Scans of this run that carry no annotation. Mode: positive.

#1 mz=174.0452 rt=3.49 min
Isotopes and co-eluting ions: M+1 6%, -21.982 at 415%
**vs (60-100%)** 135.035
**m (5-25%)** 110.036 152.060 107.035 130.071 55.029

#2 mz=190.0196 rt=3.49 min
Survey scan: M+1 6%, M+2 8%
**vs (60-100%)** 95.917 118.069 147.000 172.091
**s (25-60%)** 44.909 59.034 81.026 82.068 145.084 155.066 156.073 127.070 128.112 128.929 130.894 133.058 133.824 135.170 136.842 138.099 141.015 141.956

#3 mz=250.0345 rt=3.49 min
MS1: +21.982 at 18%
**vs (60-100%)** 190.011 98.979
**s (25-60%)** 152.059
**m (5-25%)** 147.001 54.985 171.997 189.858 202.209 208.020 250.036 70.057 71.048 92.978 96.069 99.095 101.063 103.884 121.087 135.036 136.065 160.087 172.979

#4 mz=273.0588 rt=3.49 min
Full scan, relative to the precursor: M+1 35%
**vs (60-100%)** 122.087 152.062
**s (25-60%)** 98.980 104.071 190.003
**m (5-25%)** 56.026 92.027 107.089 126.966 147.003 172.977 191.006 196.940 210.107 212.897 230.018 231.115 244.013 245.796 255.050 58.044 63.048

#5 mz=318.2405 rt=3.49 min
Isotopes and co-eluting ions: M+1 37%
**vs (60-100%)** 85.030
**s (25-60%)** 55.058 167.070 241.161 257.976 259.172
**m (5-25%)** 85.924 97.069 98.980 100.969 124.008 127.016 139.079 148.089 150.067 150.834 152.060 168.805 171.787 219.022 254.189 256.977

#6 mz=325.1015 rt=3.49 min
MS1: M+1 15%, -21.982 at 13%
**vs (60-100%)** 174.044

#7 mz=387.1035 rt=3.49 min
**vs (60-100%)** 174.046
**m (5-25%)** 136.067 98.978 176.063 198.979 229.094 304.922 369.098 45.002 70.067 80.934 107.140 117.990 128.032 129.978 145.119 152.055 181.138 188.030 190.063 206.058 219.110

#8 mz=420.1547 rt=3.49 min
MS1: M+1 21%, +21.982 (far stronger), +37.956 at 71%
**vs (60-100%)** 137.051
**m (5-25%)** 152.062

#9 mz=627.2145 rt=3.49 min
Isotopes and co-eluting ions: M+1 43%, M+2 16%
**vs (60-100%)** 174.044
**s (25-60%)** 325.099
**m (5-25%)** 137.049

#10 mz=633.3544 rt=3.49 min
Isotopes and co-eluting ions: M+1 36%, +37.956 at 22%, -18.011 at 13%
**vs (60-100%)** 174.044 184.072 292.357 356.172
**s (25-60%)** 53.952 91.938 97.862 112.065 186.943 211.253 269.312 280.214 280.852 287.154 287.912 304.822 325.106 338.890 375.990 396.902 397.488 418.742

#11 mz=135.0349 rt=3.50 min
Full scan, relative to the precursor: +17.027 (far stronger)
**vs (60-100%)** 53.014
**s (25-60%)** 44.051 68.012 73.955 77.041 94.048 105.071 42.069 43.065 46.003 48.907 51.028 57.930 58.997 65.017 65.913 66.037 69.042 69.988 70.971 76.879 78.078

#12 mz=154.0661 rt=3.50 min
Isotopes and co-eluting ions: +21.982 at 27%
**vs (60-100%)** 137.044 112.044
**s (25-60%)** 43.031 55.032 136.033 154.065
**m (5-25%)** 65.013 67.884 70.041 81.058 83.053 92.059 94.026 95.070 107.038 109.055 111.045 119.038 41.049 42.051 46.041 47.990

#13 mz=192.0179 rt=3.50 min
**vs (60-100%)** 40.963
**m (5-25%)** 43.006 48.994 100.078 119.039 132.085 134.966 141.061 175.065 189.989 53.995 88.970 90.041 133.082 137.061 137.855 137.979 139.138 141.833 145.848 146.101 149.031

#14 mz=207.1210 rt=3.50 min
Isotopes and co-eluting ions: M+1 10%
**vs (60-100%)** 120.084
**m (5-25%)** 103.057 107.054 79.056 42.035

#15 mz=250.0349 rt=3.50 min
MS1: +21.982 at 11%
**vs (60-100%)** 190.009 98.978 120.084
**m (5-25%)** 152.060 147.003 99.092 171.997 54.985 103.055 208.022 77.042 101.062 107.054 250.038

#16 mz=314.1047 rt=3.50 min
**vs (60-100%)** 137.049

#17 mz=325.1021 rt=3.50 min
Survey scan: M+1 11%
**vs (60-100%)** 174.044

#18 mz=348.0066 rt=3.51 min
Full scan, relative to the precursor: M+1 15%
**vs (60-100%)** 174.046
**m (5-25%)** 80.976 98.985 198.981 256.979 287.981

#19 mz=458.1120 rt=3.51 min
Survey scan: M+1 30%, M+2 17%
**vs (60-100%)** 190.017
**s (25-60%)** 307.061
**m (5-25%)** 175.013 256.977 46.963 66.970 78.889 99.901 214.965 228.002 232.251 251.917 268.252 270.924 274.100 312.940 315.891 326.055 346.897 372.934 376.677 398.160

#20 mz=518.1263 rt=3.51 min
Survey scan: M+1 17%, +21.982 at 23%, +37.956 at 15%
**vs (60-100%)** 250.029 235.024 326.067 372.964
**s (25-60%)** 153.093 190.022 307.061 367.076
**m (5-25%)** 104.118 106.072 108.859 120.149 159.072 174.978 176.072 214.960 258.900 261.021 264.091 322.789 354.008 381.307

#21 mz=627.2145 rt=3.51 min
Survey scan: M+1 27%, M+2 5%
**vs (60-100%)** 174.046
**s (25-60%)** 325.099

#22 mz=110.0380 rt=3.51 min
**vs (60-100%)** 56.047 83.064 87.966 99.851 41.036 41.994 45.049 52.046 54.997 58.070 58.906 60.996 61.989 63.924 65.071 67.030 68.015 72.031 78.091 80.051 82.043 86.013

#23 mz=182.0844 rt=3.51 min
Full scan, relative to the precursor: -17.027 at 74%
**vs (60-100%)** 98.978 99.981
**m (5-25%)** 83.001 71.953 54.987 97.055 111.006

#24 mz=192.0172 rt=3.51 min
**vs (60-100%)** 40.962
**s (25-60%)** 54.987 98.980 99.980
**m (5-25%)** 120.081 43.015 74.050 83.001 95.027 111.001 119.052 136.074 137.053 139.123 162.067 186.208 43.944 44.052 46.996 50.050 131.074 131.963

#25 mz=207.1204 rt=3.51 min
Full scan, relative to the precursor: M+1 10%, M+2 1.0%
**vs (60-100%)** 120.084
**m (5-25%)** 103.057 107.052 42.034 131.054

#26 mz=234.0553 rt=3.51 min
**vs (60-100%)** 120.084
**s (25-60%)** 155.073 103.057
**m (5-25%)** 101.062 111.047 191.163 83.051 161.111 173.087 202.041 42.032 45.035 79.057 80.051 89.061 91.057 107.052 130.071 150.131 159.100 174.033 190.055

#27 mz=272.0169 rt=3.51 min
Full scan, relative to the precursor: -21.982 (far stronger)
**vs (60-100%)** 190.015 75.026
**s (25-60%)** 98.979 138.045 147.001 152.080 154.942
**m (5-25%)** 52.924 62.893 64.080 74.901 83.089 111.045 116.074 124.029 135.111 172.001 210.778 214.932 219.135 237.030 239.759

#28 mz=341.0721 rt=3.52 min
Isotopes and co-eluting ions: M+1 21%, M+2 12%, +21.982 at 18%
**vs (60-100%)** 190.020
**s (25-60%)** 214.958 73.078
**m (5-25%)** 258.970 196.950 154.125 154.935 242.002 257.978
**w (0-5%)** 46.068 56.050 98.976 100.986 152.074 165.016 180.986 192.042 223.141 223.983 232.969 238.009 239.968

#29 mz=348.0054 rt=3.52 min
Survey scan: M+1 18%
**vs (60-100%)** 47.012 95.089 98.983 152.064 214.958 246.985 287.981
**s (25-60%)** 81.072 87.938 165.982 174.989 176.995 177.903 190.017 196.938 197.181 197.997 201.118 228.229 238.983 249.292 264.196

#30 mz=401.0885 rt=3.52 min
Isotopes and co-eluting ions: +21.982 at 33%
**vs (60-100%)** 250.034
**s (25-60%)** 341.069 190.009
**m (5-25%)** 197.128 256.979 136.064 137.066 154.009 169.103 174.042 188.096 208.030 212.126 240.999 258.939 265.106 269.121 280.929 287.993 296.817 296.965 299.000

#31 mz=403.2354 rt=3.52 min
**vs (60-100%)** 252.181
**w (0-5%)** 47.968 54.026 145.959 152.067 212.151 213.960 221.021 250.041 289.696 290.788 298.274 310.036 336.952 341.066 342.974 344.037 344.968 373.045 385.884 386.956 403.233

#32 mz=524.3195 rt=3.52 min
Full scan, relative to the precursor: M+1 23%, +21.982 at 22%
**vs (60-100%)** 339.306
**m (5-25%)** 252.183 155.017 265.261 356.177 420.741 57.071 67.055 95.089 97.102 109.104 111.096 135.115 172.036 218.744 247.244 278.844 279.067 314.857 370.776 389.997 438.971

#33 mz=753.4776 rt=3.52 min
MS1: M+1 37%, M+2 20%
**vs (60-100%)** 753.480
**s (25-60%)** 184.079 675.497 339.299
**m (5-25%)** 709.492 666.461 258.303 316.700 346.871 358.071 361.921 400.306 423.868 440.129 496.931 522.846 555.047 581.045 592.093 669.076 732.077 751.734

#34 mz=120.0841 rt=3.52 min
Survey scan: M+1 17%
**vs (60-100%)** 102.093 58.066 65.041
**s (25-60%)** 54.895 103.056 42.035 47.063 49.066 50.939 52.024 56.027 57.017 59.075 60.904 62.934 66.052 75.875 77.038 78.020 84.885 91.057 94.878

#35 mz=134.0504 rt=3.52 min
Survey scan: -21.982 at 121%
**vs (60-100%)** 88.027 58.995
**m (5-25%)** 44.051 61.012 86.992 105.002 46.056 57.990 64.930 70.033 42.995 50.953 54.945 56.980 67.044 68.016 69.909 71.947 74.024 76.026 77.038 84.045

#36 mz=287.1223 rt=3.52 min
**vs (60-100%)** 136.066 152.061
**m (5-25%)** 135.033

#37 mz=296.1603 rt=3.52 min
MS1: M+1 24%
**vs (60-100%)** 85.029
**m (5-25%)** 136.067 46.066 135.046 152.063 58.066 60.083 149.030 237.084
**w (0-5%)** 57.071 59.050 97.047 109.066 111.078 112.996 194.899 223.984 225.938 296.162 185.191 187.201 188.129

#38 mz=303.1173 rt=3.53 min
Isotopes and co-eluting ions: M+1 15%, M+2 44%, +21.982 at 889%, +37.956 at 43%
**vs (60-100%)** 152.063
**w (0-5%)** 135.032

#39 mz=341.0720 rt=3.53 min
**vs (60-100%)** 190.019 152.061 214.961
**m (5-25%)** 73.075 196.951 258.978 110.038 135.035 154.937
**w (0-5%)** 46.068 71.088 80.064 98.975 103.026 127.085 139.124 153.031 154.139 172.954 232.974 237.977 242.002

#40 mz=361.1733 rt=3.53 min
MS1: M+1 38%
**vs (60-100%)** 174.048
**m (5-25%)** 190.017 196.953 210.116 214.959 240.989 111.056 152.057 169.958 172.948 202.124 215.974 217.097 232.974 256.973 258.971 260.972 286.184 247.123 248.127 250.070 251.020

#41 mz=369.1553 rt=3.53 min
**vs (60-100%)** 145.083
**s (25-60%)** 218.098 152.063 174.063
**m (5-25%)** 98.975 101.069 131.831 147.051 201.828 202.046 214.957 226.936 236.030 247.002 286.924 308.949 324.330 327.995 228.899 230.140 231.128 231.988

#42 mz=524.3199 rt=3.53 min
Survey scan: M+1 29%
**vs (60-100%)** 339.302
**m (5-25%)** 125.100 352.306

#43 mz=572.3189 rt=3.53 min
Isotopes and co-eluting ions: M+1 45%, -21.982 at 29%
**vs (60-100%)** 387.294 339.307
**s (25-60%)** 414.973
**m (5-25%)** 256.985 305.033 320.718 347.668 381.909 470.897 502.477 558.587 366.000 367.238 373.665 374.894 379.367 383.231 385.289 387.878 389.017 396.962 398.349

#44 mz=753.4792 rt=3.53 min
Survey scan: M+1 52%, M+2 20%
**vs (60-100%)** 753.478
**s (25-60%)** 675.502 184.084
**m (5-25%)** 709.487 666.441
**w (0-5%)** 387.305 736.463 56.084 63.084 75.996 96.069 156.848 186.091 209.212 216.209 223.999 265.731 288.939 301.292 329.812 332.385 353.840

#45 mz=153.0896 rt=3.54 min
**vs (60-100%)** 136.036
**s (25-60%)** 111.043
**m (5-25%)** 110.040 108.042 135.040 81.028 109.057

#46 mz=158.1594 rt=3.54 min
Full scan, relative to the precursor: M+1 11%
**vs (60-100%)** 58.065
**s (25-60%)** 98.978 72.083
**m (5-25%)** 70.067 84.083 56.965 57.070 71.953 136.041 153.062 41.042 42.038 43.055 45.046 46.030 54.989 56.048 67.059 69.073 79.059 80.025 81.076

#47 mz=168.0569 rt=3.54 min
**vs (60-100%)** 94.067 150.064
**s (25-60%)** 67.057 122.066 77.039 95.054 106.068
**m (5-25%)** 41.039 45.033 56.055 67.926 123.068 140.060 148.045 42.031 51.023 53.043 55.042 57.074 58.067 65.040 66.043

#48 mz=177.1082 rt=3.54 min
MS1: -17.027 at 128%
**vs (60-100%)** 160.080
**s (25-60%)** 115.058 132.089 134.101 142.067 105.073
**m (5-25%)** 44.052 77.042 79.055 89.042 94.062 98.975 107.056 117.029 119.073 131.054 143.068 150.059 150.995 159.070 173.883 46.066

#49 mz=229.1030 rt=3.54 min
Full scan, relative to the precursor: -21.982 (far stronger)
**vs (60-100%)** 146.928
**s (25-60%)** 96.881 98.976 102.934 123.064 141.057 152.066 155.051 155.196 160.080 160.912 184.097 186.101 195.989 47.037 49.960 161.997 163.809 165.148 165.948 167.799 168.054

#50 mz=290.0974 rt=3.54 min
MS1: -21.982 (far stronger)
**vs (60-100%)** 174.046 98.976
**s (25-60%)** 71.066 94.011 125.038 190.915 207.031 216.809 230.932 177.008 178.962 179.105 180.011 183.215 184.095 184.939 186.895 188.891 191.171 192.109 193.792 195.109

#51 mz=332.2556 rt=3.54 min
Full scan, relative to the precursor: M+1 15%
**vs (60-100%)** 159.031 85.028
**s (25-60%)** 173.131 60.081 72.080 107.090 135.120 153.134 174.040 190.007 313.939
**m (5-25%)** 75.045 86.103 97.034 98.989 152.024 162.073 170.114 181.136 185.170 229.923 232.931

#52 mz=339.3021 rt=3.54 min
**vs (60-100%)** 256.976
**s (25-60%)** 152.057
**m (5-25%)** 98.978 274.981
**w (0-5%)** 214.961

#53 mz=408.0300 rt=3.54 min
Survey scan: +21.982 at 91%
**vs (60-100%)** 235.025
**s (25-60%)** 256.973 348.014
**m (5-25%)** 98.975 152.064 158.159 257.088 366.027 70.007 91.959 137.048 168.917 174.044 189.972 195.127 204.983 219.889 236.086 250.015 253.026 253.160 254.098

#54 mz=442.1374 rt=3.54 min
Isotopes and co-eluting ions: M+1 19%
**vs (60-100%)** 174.044
**s (25-60%)** 159.033
**m (5-25%)** 291.088

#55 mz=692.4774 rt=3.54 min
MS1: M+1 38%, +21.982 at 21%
**vs (60-100%)** 174.046 692.483
**s (25-60%)** 159.031 184.082
**m (5-25%)** 291.081 415.331 70.067 118.057 160.135 178.021 293.079 310.071 335.168 372.118 415.506 418.177 448.939 456.120 472.820 536.125 573.920 629.945

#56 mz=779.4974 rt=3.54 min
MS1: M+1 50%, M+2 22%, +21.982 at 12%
**vs (60-100%)** 779.499
**s (25-60%)** 184.089 692.505 701.528
**m (5-25%)** 256.005 292.355 458.823 601.130 657.820 667.505 691.791 735.494 735.940 777.543 501.255 503.429 507.827 550.179 559.451 563.431 565.701 567.705

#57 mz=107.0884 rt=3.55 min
**vs (60-100%)** 77.042
**s (25-60%)** 65.041
**m (5-25%)** 66.038 91.059 92.068 43.912 47.954 51.024 52.002 54.075 54.948 62.075 62.982 71.900 74.956 79.054 79.945 81.039 83.005 83.887 90.919 92.886

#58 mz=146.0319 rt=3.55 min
**vs (60-100%)** 58.996
**s (25-60%)** 100.024
**m (5-25%)** 86.993 57.988

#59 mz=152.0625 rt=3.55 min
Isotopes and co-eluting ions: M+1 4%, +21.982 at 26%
**vs (60-100%)** 135.035
**s (25-60%)** 110.038
**m (5-25%)** 152.062 55.029 43.031 107.036
**w (0-5%)** 82.040

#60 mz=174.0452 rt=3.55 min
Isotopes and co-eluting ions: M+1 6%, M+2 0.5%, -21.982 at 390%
**vs (60-100%)** 135.032 110.035
**m (5-25%)** 152.059 82.042 107.036 130.069 55.031 128.112 134.047 157.080

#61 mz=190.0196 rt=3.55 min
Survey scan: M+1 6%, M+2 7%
**vs (60-100%)** 109.102 118.069
**s (25-60%)** 79.055 84.084 117.109 119.066 127.135 145.084 146.069 155.065 156.046 173.085 187.994 120.088 121.971 124.886 125.098 125.964 129.843 130.069 131.097 132.069

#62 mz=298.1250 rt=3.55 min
**vs (60-100%)** 98.978 256.975
**s (25-60%)** 166.078
**m (5-25%)** 214.959 274.985 136.062 196.950 154.939
**w (0-5%)** 54.983 75.035 89.063 116.991 149.048 172.946 198.983

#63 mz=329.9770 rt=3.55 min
**vs (60-100%)** 98.986 256.971
**s (25-60%)** 119.089 140.990 154.939 214.963 223.963
**m (5-25%)** 68.980 135.097 137.058 161.081 166.072 198.965 199.968 210.125 226.079 228.913 241.976 255.176 270.927 210.800 211.260

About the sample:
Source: Homo sapiens
MS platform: ABI Sciex 6600 TripleTOF
Preparation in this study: Cells extracted with acetonitrile:methanol:water 2:2:1 with labeled internal standards, homogenized, sonicated, dried, reconstituted in 50% acetonitrile; HILIC (BEH Amide) UPLC with TripleTOF 6600 IDA, positive mode.
Genotype: YEATS9 knockdown
Material: breast cancer cells
Strain: MCF-7
This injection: sample source: MCF-7 cell
Project: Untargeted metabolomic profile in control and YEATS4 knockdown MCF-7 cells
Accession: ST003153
